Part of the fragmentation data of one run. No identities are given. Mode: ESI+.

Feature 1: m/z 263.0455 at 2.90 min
246.0943 177
245.1666 999
244.1991 171
235.1722 166
231.1291 35
227.2122 79
222.1721 44
221.2209 99
220.1270 78
217.1814 161
216.2263 28
207.2102 107
206.1219 55
205.1515 30
203.1354 154
199.1119 81
195.1957 28
189.1030 85
185.0792 26
183.1104 75
179.1222 47
177.0660 56
163.0841 28
161.2020 72
159.1027 46
151.1724 61
150.0740 27
149.1314 35
147.1789 77
145.0584 30
127.9939 75
125.1088 33
123.1350 99
113.0454 36
107.0724 40
95.0960 40

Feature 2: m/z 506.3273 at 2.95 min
489.3025 340
433.2403 895
432.2372 260
377.1777 999
376.1751 678
375.1704 92
321.1149 42
320.1114 51
313.1017 18
301.1166 19
273.8668 24
243.2738 21
133.0853 61
128.8947 25
120.9790 23

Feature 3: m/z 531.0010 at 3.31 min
308.9904 24
268.9980 264
241.0032 235
226.9877 999
186.9950 280
159.0005 38
144.9846 209
104.9919 105

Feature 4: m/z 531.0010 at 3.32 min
513.2751 63
501.9421 22
486.9774 792
485.2540 33
472.9821 999
471.7128 49
457.4530 18
455.0314 14
453.2804 14
449.0669 104
443.4301 59
442.5439 38
437.4344 18
435.0913 15
427.2871 14
405.2091 17
397.2339 15
393.1174 18
385.2242 34
383.3139 14
381.3729 16
371.3573 16
366.9701 18
355.2050 30
343.1688 13
341.3225 22
331.3309 22
317.1886 18
299.1697 21
285.1149 12
283.1454 15
253.2096 17
239.1331 27
237.0099 16
182.9236 16
177.1355 17

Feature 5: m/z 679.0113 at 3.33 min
674.2482 198
662.5597 387
661.5977 141
660.5247 263
650.2745 449
646.4776 177
644.4039 178
643.5694 148
640.7028 146
629.3690 213
624.4164 162
623.3888 179
622.5317 200
621.2543 999
619.0751 512
605.4832 298
597.0547 151
581.3752 268
562.5355 178
559.5173 156
558.5312 271
546.2123 148
542.1339 140
515.2121 981
510.3065 166
486.3823 219
443.4398 242
429.2733 229
428.4703 207
387.2642 354
370.4097 208
369.3559 158
295.1774 228
249.1472 144
209.2512 255
200.9435 175

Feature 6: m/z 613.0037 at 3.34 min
596.1671 210
594.9902 130
591.1476 34
583.9786 29
582.6332 78
581.7588 44
569.0645 189
555.0132 100
553.4000 174
549.5452 50
539.7532 52
537.2989 54
532.2639 79
531.2926 999
509.3521 55
493.5041 29
490.9868 33
489.5043 35
483.3944 80
481.4308 30
475.1770 51
459.2279 35
409.2200 29
397.1700 39
384.1934 35
381.2571 51
358.1499 52
357.1931 136
341.3673 45
327.1612 44
325.1776 38
313.3101 29
307.2125 41
224.1115 30
223.0259 35
209.1182 33

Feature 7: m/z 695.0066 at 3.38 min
678.5218 298
677.6390 999
667.2211 798
659.7081 67
651.7219 761
650.9473 415
639.1740 141
635.2856 659
620.4009 306
614.0746 70
612.9576 627
610.9180 148
609.9531 99
608.0027 107
591.2551 123
561.4261 96
558.9572 70
556.0986 67
543.1364 237
541.9784 499
532.5656 42
531.3372 325
526.4310 242
521.4652 66
506.4931 79
504.5094 611
495.3817 56
489.3181 110
486.2877 112
428.5135 223
378.3578 56
377.2847 133
351.1320 81
320.7305 288
184.0497 114
160.8828 64

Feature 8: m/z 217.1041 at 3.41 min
202.1195 30
200.0533 168
199.1056 684
198.0790 107
189.1989 174
186.1077 140
185.0050 92
182.0280 54
181.0010 26
174.8905 61
173.1540 999
172.0921 155
170.0522 86
169.0804 34
161.0616 99
159.1199 123
157.1302 57
155.0211 716
152.1744 29
147.1045 56
145.0994 51
142.8605 321
141.1705 75
135.0358 34
131.0779 25
130.0244 26
128.8875 119
114.9831 68
114.0589 41
111.0751 110
101.0826 29
100.1091 49
95.9705 24
89.9892 25
82.9974 39
63.0337 46

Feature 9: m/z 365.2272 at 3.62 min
348.0533 304
347.2003 999
344.9404 169
329.2606 36
323.0068 127
321.3060 205
319.3984 61
308.1139 79
307.1556 156
305.2086 128
293.0326 41
286.9587 236
285.1476 59
283.0326 36
267.1874 70
246.0309 104
244.0785 101
239.1803 143
233.0865 151
203.1026 596
194.1508 117
185.0271 230
176.0921 33
175.2241 46
173.1529 110
100.0794 87

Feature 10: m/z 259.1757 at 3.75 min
242.1307 89
241.0419 540
229.1016 72
227.2382 185
225.0548 17
219.2585 13
215.0634 55
214.0988 23
213.1028 56
212.2375 20
211.1299 34
209.0242 16
203.1549 15
201.0985 119
200.0444 34
199.1046 29
197.1591 22
187.0871 26
186.1021 18
185.1907 24
183.1095 12
175.1468 15
171.0865 22
169.0338 25
161.0813 56
160.1074 10
156.0262 71
155.1512 23
153.1743 14
146.0790 40
141.0895 11
140.1565 100
112.1491 10
99.0535 20
59.0118 999

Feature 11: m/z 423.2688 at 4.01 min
406.1485 387
405.2442 852
387.3906 115
379.1463 81
376.2868 153
365.1596 999
364.1555 282
363.2046 219
352.7548 89
347.2519 354
342.1139 117
329.2412 415
323.1574 112
321.2900 104
317.1298 112
311.1599 69
309.0204 122
308.2772 105
305.0849 118
295.2485 279
293.1539 117
290.9994 118
273.2193 71
265.0710 92
253.1506 108
249.1928 90
237.1128 163
233.1838 97
229.1250 64
223.1579 79
213.0124 77
210.0220 86
196.1911 169
171.1327 80
157.9286 81
95.1300 85

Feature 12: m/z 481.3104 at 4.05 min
472.9031 999
464.5624 387
463.3228 124
459.1223 21
455.3164 29
449.3107 25
437.2254 18
423.3511 173
422.4247 37
421.2702 47
405.2202 228
397.0554 21
396.2014 20
387.1706 200
369.1443 187
353.3183 95
349.1353 20
347.1139 18
335.3949 17
329.2859 16
323.1476 18
295.0398 31
291.1253 24
282.2252 21
281.2342 17
273.1938 31
215.0858 44
212.9232 22
181.1287 56
179.0819 38
171.1673 18
159.0277 17
157.0129 132
154.9749 29
137.0246 29
123.0629 56

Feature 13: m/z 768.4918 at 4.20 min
665.4765 76
643.9818 68
623.0681 69
537.1639 74
518.1470 68
451.8665 69
410.9631 94
353.0214 66
326.1670 72
275.6979 64
210.8115 70
177.1128 246
176.1366 61
159.8357 73
143.1062 150
133.0857 999
125.9914 72
99.0799 109

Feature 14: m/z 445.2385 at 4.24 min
436.3936 20
428.9328 318
427.2303 66
413.3237 29
387.2529 72
385.2439 298
371.1756 999
367.3084 41
357.3537 28
355.1890 52
353.2465 37
327.2431 70
325.2561 29
313.1358 618
311.2195 285
307.1797 20
299.1688 19
297.0823 44
295.1945 38
267.1863 30
255.1230 135
253.0956 676
239.0683 127
237.0558 103
235.0821 38
196.9884 106
195.0314 696
187.1095 24
182.9750 113
181.0233 312
178.9531 21
140.0045 41
139.0261 67
138.0221 24
136.9365 130
122.8892 89

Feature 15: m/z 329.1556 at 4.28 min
311.2567 77
310.2728 22
297.2156 10
271.2102 14
269.1936 131
255.9448 17
255.1330 999
253.0630 39
252.2583 10
251.0481 31
241.2181 26
239.0912 55
237.1656 37
225.1447 10
223.1228 11
211.1246 42
197.0709 511
195.0995 214
183.0489 242
181.0815 172
165.0407 23
152.0578 20
138.9987 64
137.9769 41
136.9876 240
136.0542 11
125.0284 17
122.9988 99
95.0259 24

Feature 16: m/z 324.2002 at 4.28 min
307.1869 820
306.2500 802
306.2021 626
306.1679 771
294.3636 402
289.1798 999
195.2003 540
103.0765 533
99.8724 465

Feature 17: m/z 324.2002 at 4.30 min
308.2568 52
307.2266 469
306.2133 999
305.2831 146
292.2567 67
290.2445 65
289.2400 291
288.2898 120
281.2944 65
280.1392 82
278.2133 49
277.2350 27
271.2517 29
267.1770 153
266.1072 162
265.1338 154
264.1801 62
253.1792 88
252.1372 32
251.1950 104
250.3018 28
237.1320 61
235.1430 37
232.2287 63
219.1688 49
209.2065 49
207.1470 56
202.2569 28
195.1729 45
193.1715 97
181.2251 46
153.0071 28
149.9912 30
138.0930 28
123.0838 41
97.0816 36

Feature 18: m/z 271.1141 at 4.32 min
256.1501 96
254.2266 45
253.1519 585
241.0029 34
239.1729 91
238.2178 41
235.1719 63
225.0861 241
213.1562 54
211.0562 67
207.1976 33
199.1358 30
197.0565 999
195.0423 32
183.0297 227
181.0937 136
179.0393 30
171.0288 170
169.1178 41
165.1468 37
156.1037 83
155.1087 28
153.0584 31
141.0269 362
140.1281 82
138.9924 558
138.0046 151
136.9876 153
124.9715 94
123.0397 175
112.9768 309
101.0438 85
98.9978 29
97.0810 30
95.0225 29
74.0987 74

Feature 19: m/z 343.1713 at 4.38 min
326.3469 42
325.2348 66
313.2714 17
311.2628 33
297.0292 15
285.1648 15
283.1793 25
269.0957 271
255.1028 999
253.2328 12
251.2213 12
243.1227 32
236.9135 25
227.1035 15
213.1284 18
211.0387 125
197.0648 200
196.2158 10
195.0820 233
183.0550 84
181.0347 151
154.9183 12
140.1601 14
137.9632 37
137.0123 107
122.9555 160

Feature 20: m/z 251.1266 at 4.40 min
251.1253 999
241.9876 46
233.1876 20
233.1521 67
233.1169 929
223.9769 20
215.1430 38
209.1168 29
205.1576 24
205.1221 730
193.1225 40
193.0835 254
191.1431 64
191.1069 20
187.1478 60
175.1120 23
163.1109 28
159.1166 47
151.1119 20
150.0548 76
149.0968 21
149.0595 345
147.1169 53
140.1434 66
137.0962 28
133.1008 23
129.0545 26
125.0594 25
123.0803 218
121.1010 28
119.0855 26
113.0593 42
111.0437 30
109.0652 21
107.0850 19
105.0331 23

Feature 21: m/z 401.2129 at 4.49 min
384.3388 20
383.3259 134
371.2775 22
369.3411 22
365.3577 24
359.3076 32
355.3120 38
343.2564 36
341.3206 55
327.2279 392
323.3550 15
313.2293 999
311.2667 17
309.3354 13
297.1945 25
295.2710 25
285.1917 19
283.2859 20
281.2797 15
271.2311 16
269.2643 189
255.1589 163
253.1427 367
239.1117 128
237.2136 36
227.1913 28
221.1946 18
213.1117 16
211.2207 27
197.0511 33
195.0752 428
183.0335 50
181.0339 274
140.0662 17
137.0541 126
122.9174 113

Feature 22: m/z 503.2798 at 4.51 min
494.6903 41
486.3172 67
485.4174 97
445.3575 76
443.2963 499
429.2560 999
425.3980 39
413.3448 33
411.2138 50
385.2814 81
383.2282 99
371.1995 744
369.2101 344
367.2542 50
365.2661 119
351.2914 31
325.2233 89
313.1254 170
311.1481 965
307.2236 61
299.0984 41
297.1383 174
295.1899 66
255.1620 129
253.0822 819
251.1497 30
239.1502 197
235.0855 51
209.1019 48
197.0365 104
194.9995 624
181.0048 153
140.0295 48
139.0604 54
136.9842 84
122.9834 44

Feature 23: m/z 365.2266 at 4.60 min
348.2751 259
347.3075 999
337.2636 50
333.2682 76
330.1438 92
329.2483 50
324.0889 54
323.2647 50
321.1845 40
320.3655 54
319.3605 45
311.2404 43
307.2717 484
305.1957 173
293.2057 69
292.2175 95
291.1710 68
289.2195 44
283.1541 49
277.1867 70
271.1978 45
265.2241 189
259.3039 44
251.1679 145
243.2527 50
235.1718 60
232.2807 68
223.1136 42
219.1235 41
215.2696 49
194.1688 66
193.1653 105
174.1078 286
157.1090 45
123.0964 71
95.0765 43

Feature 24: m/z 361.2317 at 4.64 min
347.1213 165
342.7037 162
302.3304 172
133.1282 166
92.0572 334
91.0538 999

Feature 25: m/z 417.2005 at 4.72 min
409.2242 212
400.2879 260
399.2442 999
385.3221 283
382.2701 159
381.3753 263
375.2222 100
373.2605 140
372.3055 129
371.0911 84
359.2475 271
357.0306 274
354.1646 92
343.2550 244
341.2424 135
332.1076 149
329.2341 317
319.0791 118
313.1986 93
311.0893 85
308.3664 107
299.3306 93
294.1116 76
267.1719 98
258.3211 89
236.0544 106
213.1066 100
211.1467 146
209.0323 74
185.1095 152
177.1136 87
174.1929 82
169.0420 85
164.9773 81
138.9801 98
122.9116 153

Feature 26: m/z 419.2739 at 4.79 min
410.8300 150
402.2309 204
401.3161 999
388.4602 136
387.4752 190
383.3093 260
374.3012 139
373.2319 184
363.1501 386
361.3055 115
360.6583 163
359.2670 189
356.3027 136
338.0012 106
337.2174 188
335.1774 313
334.3983 328
325.3493 125
320.2614 210
316.2882 134
309.1644 177
299.1257 115
293.2587 231
292.3462 253
287.2218 98
275.1762 619
263.1797 99
228.9911 167
221.0102 165
211.0559 165
184.9890 112
179.1509 97
173.1312 169
149.0249 182
126.9552 405
85.1188 105

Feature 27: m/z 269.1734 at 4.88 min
269.1715 999
251.1995 35
251.1636 189
233.1534 141
223.1693 64
209.1534 354
207.1379 49
205.1585 116
197.1152 66
196.1693 38
195.0997 130
191.1429 61
187.1480 45
181.1583 82
181.0857 86
167.1059 50
167.0701 40
165.1636 427
163.1480 199
153.0908 153
151.1479 82
149.0959 40
140.1433 43
140.1070 43
139.0752 114
137.0960 77
135.1168 49
135.0804 40
128.9535 50
123.1166 225
123.0805 47
121.1010 68
109.1009 201
107.0852 54
105.0332 106
95.0852 126

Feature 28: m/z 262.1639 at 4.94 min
246.3108 71
245.2064 892
244.1239 999
235.0072 98
234.2373 488
233.1942 109
231.1746 80
230.1695 90
227.1473 539
226.1869 115
221.1021 186
218.0523 69
217.2746 74
216.0731 173
209.1407 73
206.1850 88
202.2357 300
198.1526 57
192.1618 59
189.0771 122
188.2141 123
185.1307 178
180.1082 134
178.1001 60
168.2009 59
163.1003 96
162.1464 71
161.0387 74
147.1727 79
138.9808 75
135.0994 65
127.0426 172
126.1659 126
123.0336 80
113.0888 59
95.9867 55

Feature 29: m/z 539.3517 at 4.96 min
522.3281 70
521.5347 179
520.7510 41
506.2183 51
481.3713 389
479.3201 88
465.2872 35
463.2906 999
462.2840 120
451.3102 19
445.3369 443
433.0099 20
429.3463 45
427.2582 153
411.2220 117
409.2614 107
399.2237 99
355.1908 20
313.2935 25
309.2215 28
295.2153 38
273.1665 42
255.0885 69
253.2088 27
214.9726 949
197.0378 60
195.1283 48
181.0280 331
179.1158 78
177.0404 20
159.1441 21
156.9662 152
141.0915 40
137.0316 49
123.0266 231
121.1056 22

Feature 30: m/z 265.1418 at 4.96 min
265.1409 757
247.1680 62
247.1325 281
247.0956 29
229.1583 32
223.9774 44
223.1324 21
222.9762 62
219.1750 34
219.1379 190
207.1275 38
207.0993 24
205.1219 27
201.1271 19
191.1067 42
181.0858 34
177.1271 23
177.0904 21
165.0913 21
163.0758 50
149.0966 34
149.0595 999
138.1282 27
137.0961 65
137.0594 31
135.1167 21
135.0805 19
123.0803 39
121.1013 25
121.0280 23
113.0596 26
111.0800 22
109.1007 26
109.0643 25
107.0849 19
95.0854 31

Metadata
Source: Homo sapiens
Mass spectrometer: LTQ Orbitrap Velos
Treatment: MERS-CoV delta16 mutant infection
Time: 18 hours
Method: lipidomics, positive mode
Material: Calu-3 2B4 cells
Title: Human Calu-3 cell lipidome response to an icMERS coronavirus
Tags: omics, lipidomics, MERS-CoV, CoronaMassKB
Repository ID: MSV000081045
